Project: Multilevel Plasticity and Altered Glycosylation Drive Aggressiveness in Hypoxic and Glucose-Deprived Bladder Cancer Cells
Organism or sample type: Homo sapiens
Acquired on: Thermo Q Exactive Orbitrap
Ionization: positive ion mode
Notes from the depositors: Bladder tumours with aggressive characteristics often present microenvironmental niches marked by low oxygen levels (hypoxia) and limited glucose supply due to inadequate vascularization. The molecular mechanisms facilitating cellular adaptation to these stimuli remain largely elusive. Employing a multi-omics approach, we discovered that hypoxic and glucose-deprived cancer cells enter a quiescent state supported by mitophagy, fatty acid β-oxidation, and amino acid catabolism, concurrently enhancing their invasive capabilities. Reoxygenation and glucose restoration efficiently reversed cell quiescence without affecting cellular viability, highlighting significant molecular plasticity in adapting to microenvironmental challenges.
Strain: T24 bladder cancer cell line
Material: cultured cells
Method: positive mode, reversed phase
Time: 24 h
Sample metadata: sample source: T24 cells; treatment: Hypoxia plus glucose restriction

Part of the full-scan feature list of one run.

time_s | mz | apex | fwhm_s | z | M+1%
800 | 581.515 | 9.6e4 | 288 | - | -
800 | 256.263 | 8.0e4 | 9 | - | -
800 | 467.444 | 6.6e4 | 44 | - | -
800 | 149.074 | 4.8e4 | 12 | - | -
800 | 524.518 | 4.1e4 | 8 | - | -
801 | 180.064 | 7.9e4 | 317 | - | -
801 | 510.524 | 4.7e4 | 27 | - | -
801 | 483.476 | 4.4e4 | 11 | - | -
801 | 447.381 | 4.4e4 | 8 | - | -
801 | 150.047 | 4.0e4 | 23 | - | -
803 | 605.530 | 7.4e4 | 69 | - | -
803 | 687.530 | 6.0e4 | 44 | - | -
803 | 174.136 | 5.0e4 | 168 | - | -
804 | 190.159 | 8.6e4 | 607 | - | -
804 | 573.467 | 4.8e4 | 15 | - | -
804 | 455.444 | 4.2e4 | 12 | - | -
805 | 465.429 | 4.0e4 | 11 | - | -
807 | 687.200 | 2.0e5 | 300 | - | -
807 | 136.039 | 1.9e5 | 19 | - | -
807 | 149.060 | 4.8e4 | 13 | - | -
808 | 683.578 | 2.2e5 | 71 | 1 | 28
808 | 136.032 | 8.5e4 | 39 | - | -
808 | 550.554 | 7.6e4 | 269 | - | -
808 | 177.102 | 5.6e4 | 66 | - | -
809 | 584.493 | 1.5e5 | 298 | - | -
809 | 549.467 | 7.0e4 | 91 | - | -
809 | 766.572 | 5.4e4 | 62 | - | -
809 | 151.037 | 5.3e4 | 52 | - | -
809 | 491.426 | 4.8e4 | 40 | - | -
809 | 174.091 | 4.8e4 | 15 | - | -
809 | 174.189 | 4.5e4 | 13 | - | -
809 | 195.065 | 4.0e4 | 11 | - | -
811 | 614.497 | 5.9e4 | 48 | - | -
811 | 770.566 | 4.3e4 | 9 | - | -
811 | 344.228 | 3.8e4 | 13 | - | -
812 | 123.055 | 7.8e4 | 43 | - | -
812 | 518.501 | 5.7e4 | 120 | - | -
812 | 105.070 | 5.5e4 | 16 | - | -
812 | 159.065 | 5.2e4 | 86 | - | -
812 | 150.043 | 4.6e4 | 23 | - | -
